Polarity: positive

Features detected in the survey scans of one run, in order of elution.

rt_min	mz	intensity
2.60	514.608	2.8e3
2.61	621.319	1.1e4
2.61	621.449	1.0e4
2.61	494.277	9.2e3
2.61	993.502	8.3e3
2.61	494.025	7.9e3
2.61	993.704	7.2e3
2.61	621.196	6.8e3
2.61	394.851	6.3e3
2.61	827.750	6.2e3
2.61	834.415	5.2e3
2.61	430.750	4.0e3
2.61	834.247	3.9e3
2.61	994.105	3.7e3
2.61	556.706	3.6e3
2.61	834.749	3.4e3
2.61	658.362	2.9e3
2.61	607.054	2.9e3
2.61	606.808	2.6e3
2.61	556.507	2.5e3
2.61	710.363	1.3e4
2.61	621.572	8.5e3
2.61	709.651	7.7e3
2.61	993.302	7.0e3
2.61	710.505	6.7e3
2.61	993.906	6.3e3
2.61	448.590	5.7e3
2.61	229.133	4.3e3
2.61	621.071	3.2e3
2.61	378.221	3.1e3
2.61	715.353	2.8e3
2.61	452.728	2.6e3
2.61	542.001	2.6e3
2.61	715.497	2.6e3
2.61	302.926	2.5e3
2.62	652.806	7.4e3
2.62	494.031	7.1e3
2.62	492.769	1.4e4
2.62	485.226	5.0e3
2.62	605.328	4.2e3
2.62	580.305	3.7e3
2.62	512.902	3.6e3
2.62	502.256	3.6e3
2.62	493.266	3.5e3
2.62	578.234	3.2e3
2.62	401.689	2.9e3
2.62	546.930	2.8e3
2.63	538.756	1.4e4
2.63	492.520	1.4e4
2.63	498.780	1.2e4
2.63	314.606	1.1e4
2.63	498.527	1.1e4
2.63	664.366	1.0e4
2.63	656.352	8.3e3
2.63	323.820	7.5e3
2.63	546.741	5.1e3
2.63	234.611	4.8e3
2.63	517.009	3.3e3
2.63	336.244	3.2e3
2.63	540.265	3.1e3
2.63	502.003	3.0e3
2.63	352.509	3.0e3
2.63	618.787	3.0e3
2.63	338.687	2.9e3
2.63	422.734	2.8e3
2.63	659.383	2.5e3
2.63	442.588	2.4e3
2.63	450.588	4.7e3
2.63	508.268	3.6e3
2.63	177.138	3.3e3
2.63	383.894	2.9e3
2.63	508.018	2.8e3
2.63	597.070	2.5e3
2.63	677.016	2.5e3
2.64	404.734	1.3e4
2.64	587.333	1.2e4
2.64	470.271	1.1e4
2.64	538.976	1.0e4
2.64	496.756	9.5e3
2.64	470.071	7.9e3
2.64	470.471	7.5e3
2.64	512.258	7.0e3
2.64	370.674	6.2e3
2.64	702.390	4.5e3
2.64	539.646	4.0e3
2.64	470.672	3.6e3
2.64	782.772	3.1e3
2.64	492.285	3.0e3
2.64	333.701	8.5e3
2.64	520.322	4.9e3
2.64	425.735	3.5e3
2.64	425.487	3.4e3
2.64	483.938	3.3e3
2.64	597.321	2.9e3
2.65	666.393	9.4e3
2.65	617.313	4.7e3
2.65	725.397	3.7e3
2.65	522.698	3.1e3
2.65	502.506	2.8e3
2.65	363.205	2.8e3
2.65	504.796	2.7e3
2.65	363.455	2.5e3
2.65	414.191	1.1e4
2.65	518.302	6.0e3
2.65	789.422	5.6e3
2.65	327.522	5.3e3
2.65	494.776	4.3e3
2.65	490.784	4.2e3
2.65	419.240	4.1e3
2.65	406.203	3.9e3
2.65	392.198	3.3e3
2.65	653.120	2.9e3
2.65	386.210	2.9e3
2.65	539.486	2.8e3
2.66	371.227	1.1e4
2.66	276.463	6.8e3
2.66	606.317	6.7e3
2.66	615.359	5.1e3
2.66	417.199	4.8e3
2.66	628.299	4.8e3
2.66	391.946	3.6e3
2.66	404.884	3.0e3
2.66	617.810	2.5e3
2.67	487.304	3.8e3
2.67	426.749	3.5e3
2.67	325.542	3.1e3
2.67	415.729	2.8e3
2.67	362.241	2.6e3
2.67	452.261	2.4e3
2.67	479.599	9.4e3
2.67	467.255	4.0e3
2.67	519.763	3.5e3
2.67	413.212	3.3e3
2.67	456.728	3.1e3
2.67	593.907	3.0e3
2.68	647.941	9.4e3
2.68	540.286	6.9e3
2.68	647.742	5.7e3
2.68	469.253	3.9e3
2.68	690.351	3.2e3
2.68	648.544	2.9e3
2.68	581.300	2.8e3
2.68	540.623	2.5e3
2.68	648.142	8.6e3
2.68	540.123	7.9e3
2.68	648.343	6.0e3
2.68	793.441	5.7e3
2.68	406.711	5.1e3
2.68	397.978	4.9e3
2.68	572.976	4.4e3
2.68	539.955	4.3e3
2.68	809.927	3.8e3
2.68	578.058	3.6e3
2.68	809.670	3.6e3
2.68	459.245	3.2e3
2.68	496.261	2.7e3
2.68	639.873	2.5e3
2.69	541.946	7.2e3
2.69	387.158	4.6e3
2.69	406.966	4.6e3
2.69	336.194	3.8e3
2.69	496.511	3.5e3
2.69	672.856	3.4e3
2.69	584.984	3.0e3
2.69	577.805	2.9e3
2.69	704.342	2.7e3
2.69	499.291	2.5e3
2.69	215.125	1.5e4
2.69	272.186	1.3e4
2.69	683.018	1.0e4
2.69	325.148	7.8e3
2.69	649.278	5.8e3
2.69	445.841	4.6e3
2.69	417.452	4.5e3
2.69	417.702	4.3e3
2.69	556.262	4.2e3
2.69	578.312	3.4e3
2.69	672.846	3.3e3
2.70	325.399	5.0e3
2.70	814.918	4.3e3
2.70	522.260	3.6e3
2.70	378.874	3.3e3
2.70	236.992	3.2e3
2.70	572.764	3.2e3
2.70	559.525	2.9e3
2.70	522.004	2.8e3
2.70	195.963	2.7e3
2.70	537.613	2.5e3
2.70	147.091	1.4e4
2.70	563.270	1.2e4
2.70	750.690	8.7e3
2.70	246.170	8.1e3
2.70	450.818	6.9e3
2.70	451.023	5.4e3
2.70	564.022	4.8e3
2.70	745.365	4.4e3
2.70	451.222	3.9e3
2.70	586.786	3.4e3
2.70	763.340	3.2e3
2.70	258.130	3.2e3
